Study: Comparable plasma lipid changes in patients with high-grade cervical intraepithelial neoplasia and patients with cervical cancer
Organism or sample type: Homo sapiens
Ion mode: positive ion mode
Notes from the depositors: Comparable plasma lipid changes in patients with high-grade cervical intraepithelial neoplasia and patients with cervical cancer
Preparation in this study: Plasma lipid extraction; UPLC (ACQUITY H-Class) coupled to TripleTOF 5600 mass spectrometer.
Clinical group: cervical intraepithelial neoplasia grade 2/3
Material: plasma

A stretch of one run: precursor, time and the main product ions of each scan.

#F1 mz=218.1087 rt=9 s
98.972|223
158.007|446
158.011|1000
158.016|832
159.012|168
200.116|54
200.966|54

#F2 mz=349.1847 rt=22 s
272.188|130
304.948|185
332.002|130
349.184|1000

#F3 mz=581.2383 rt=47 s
253.090|39
295.101|120
356.848|39
390.828|39
452.275|39
483.166|39
496.200|39
523.313|81
581.233|876
581.243|1000

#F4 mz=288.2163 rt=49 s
85.026|115
127.075|115
159.142|115
229.135|115
271.254|351
271.258|351
271.263|471
271.268|529
288.217|1000

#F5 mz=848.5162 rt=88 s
289.116|61
742.874|122
786.817|122
848.510|1000
848.523|1000

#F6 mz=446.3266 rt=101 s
59.072|70
342.018|70
430.081|70
446.329|1000

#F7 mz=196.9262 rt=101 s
113.032|282
113.037|718
137.107|282
152.930|282
155.081|437
155.090|437
196.925|1000

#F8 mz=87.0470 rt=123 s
59.050|476
59.055|953
59.061|953
59.068|1000
69.039|476

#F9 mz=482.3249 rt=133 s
89.058|75
184.071|307
184.075|116
465.357|75
465.384|154
482.318|693
482.324|1000

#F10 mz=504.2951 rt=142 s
62.067|54
142.051|54
361.276|54
363.260|54
367.075|54
375.994|54
409.277|54
421.187|54
428.243|54
495.816|54
504.292|1000
504.299|839

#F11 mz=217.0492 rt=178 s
69.072|109
98.981|337
111.117|337
157.030|217
158.005|337
158.009|891
158.012|1000
158.018|891
173.079|337
217.047|663
217.051|446

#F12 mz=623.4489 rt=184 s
59.066|65
623.443|1000
623.453|1000

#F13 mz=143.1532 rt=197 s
59.063|109
82.996|109
84.079|277
84.083|223
84.087|168
101.007|168
101.036|109
101.106|554
102.093|109
125.094|109
143.151|1000

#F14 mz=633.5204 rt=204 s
59.062|109
529.173|54
556.096|54
571.109|54
573.134|54
589.914|54
592.387|54
611.797|54
613.301|54
633.514|886
633.525|1000

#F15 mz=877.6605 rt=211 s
59.071|56
815.801|113
832.606|113
877.666|1000

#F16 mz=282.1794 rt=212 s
240.177|645
247.240|1000
265.242|322
265.252|645

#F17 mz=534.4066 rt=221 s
88.115|79
237.196|159
534.402|1000
534.412|810

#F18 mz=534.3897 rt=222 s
67.019|52
368.889|52
369.114|52
386.927|52
388.870|52
449.152|52
517.279|103
517.321|103
534.385|1000
534.395|423

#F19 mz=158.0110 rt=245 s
54.990|39
54.995|39
97.995|39
98.100|41
98.944|41
98.975|723
98.978|539
98.982|332
102.093|39
140.003|61
158.010|762
158.014|1000

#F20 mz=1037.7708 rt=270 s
393.304|22
963.690|22
974.338|22
975.181|22
975.715|22
1007.054|45
1037.765|841
1037.774|742
1037.783|1000

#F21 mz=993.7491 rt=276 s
993.593|32
993.686|65
993.722|522
993.735|1000
993.744|583
993.758|555
993.771|355
993.807|49
993.816|50
993.936|17
994.021|16
994.105|16

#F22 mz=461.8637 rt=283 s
341.016|103
341.021|160
429.082|103
429.091|263
429.097|366
445.112|474
445.118|1000
445.127|1000
453.347|160
461.864|474

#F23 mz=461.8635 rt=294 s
341.021|268
429.080|333
429.086|333
445.092|268
445.113|1000
445.125|667
445.134|667
453.345|268

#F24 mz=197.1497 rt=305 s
113.034|756
133.097|244
152.928|366
155.078|488
155.083|1000

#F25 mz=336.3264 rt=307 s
280.263|85
301.285|174
301.290|132
301.297|132
319.002|43
319.062|43
319.292|174
319.297|217
319.305|217
320.103|43
322.149|43
336.322|1000
336.330|694

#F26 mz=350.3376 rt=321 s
218.155|109
333.285|109
350.338|1000

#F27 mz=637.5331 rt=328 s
637.290|120
637.386|120
637.447|197
637.457|799
637.471|1000
637.479|722
637.496|359
637.521|394
637.536|591
637.550|475
637.564|158
637.950|235
637.967|355
637.975|432
637.992|158

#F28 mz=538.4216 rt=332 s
521.120|106
538.417|784
538.427|1000

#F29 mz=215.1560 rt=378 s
127.117|141
131.085|197
173.092|197
173.125|1000
173.129|239
173.134|197
215.157|437

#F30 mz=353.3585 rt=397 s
59.063|43
353.358|1000

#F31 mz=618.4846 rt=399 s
86.096|39
107.974|39
196.020|39
327.252|39
374.227|39
415.274|39
426.853|39
429.376|39
455.333|39
468.965|39
502.417|39
514.165|39
556.817|39
558.729|39
559.026|39
568.456|39
618.481|1000
618.491|875

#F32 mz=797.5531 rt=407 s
184.070|115
631.844|115
679.343|115
717.572|115
797.548|701
797.560|1000

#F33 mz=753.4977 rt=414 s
385.012|34
534.186|34
665.184|34
687.539|34
691.750|34
691.899|68
753.492|1000
753.500|647

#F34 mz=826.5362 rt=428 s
57.038|48
804.542|96
826.536|1000
826.544|498

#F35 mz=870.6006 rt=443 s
184.066|27
778.547|55
870.588|964
870.600|1000

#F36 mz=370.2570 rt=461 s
59.062|43
227.147|85
312.186|85
361.247|217
370.256|1000
370.262|868

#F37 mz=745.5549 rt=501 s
184.074|65
573.547|129
687.213|65
692.642|65
711.563|129
745.551|1000
745.563|736

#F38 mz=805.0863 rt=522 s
747.555|1000

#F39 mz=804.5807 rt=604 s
746.532|228
746.552|505
746.579|277
746.590|253
804.571|570
804.579|1000

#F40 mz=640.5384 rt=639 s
133.091|54
341.316|54
421.103|54
423.690|54
508.948|54
520.919|54
521.510|54
564.389|54
582.267|54
582.561|54
623.372|54
623.489|54
623.506|109
640.534|500
640.541|1000

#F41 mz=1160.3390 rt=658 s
810.565|236
810.581|318
810.597|791
810.609|357
810.617|275
810.630|120
810.646|120
1160.325|558
1160.339|1000
1160.349|523

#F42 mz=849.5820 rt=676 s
790.616|272
791.630|175
808.599|175
849.591|1000

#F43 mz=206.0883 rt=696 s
66.046|54
122.032|109
146.919|223
149.023|668
149.028|277
150.019|386
150.023|1000
150.026|723

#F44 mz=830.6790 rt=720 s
184.072|49
772.590|98
772.637|152
830.673|1000
830.681|500

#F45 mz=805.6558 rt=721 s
747.571|257
747.583|813
747.606|987
747.637|253
805.661|1000

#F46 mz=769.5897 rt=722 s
465.340|61
710.502|61
725.483|61
725.757|61
725.837|61
725.920|61
769.581|878
769.593|1000

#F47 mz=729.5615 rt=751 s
337.277|44
339.281|44
340.296|87
390.287|87
391.270|44
401.149|44
476.268|44
581.751|44
587.521|44
588.542|44
623.010|44
640.908|44
641.985|44
698.466|92
729.559|1000
729.570|672

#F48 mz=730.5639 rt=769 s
392.293|101
589.540|101
730.566|1000

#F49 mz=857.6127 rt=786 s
695.374|105
799.616|163
799.640|163
857.612|1000
857.620|879

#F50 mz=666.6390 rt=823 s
88.106|27
666.631|1000
666.642|595

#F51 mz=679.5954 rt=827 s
59.059|78
59.066|199
679.586|727
679.601|1000
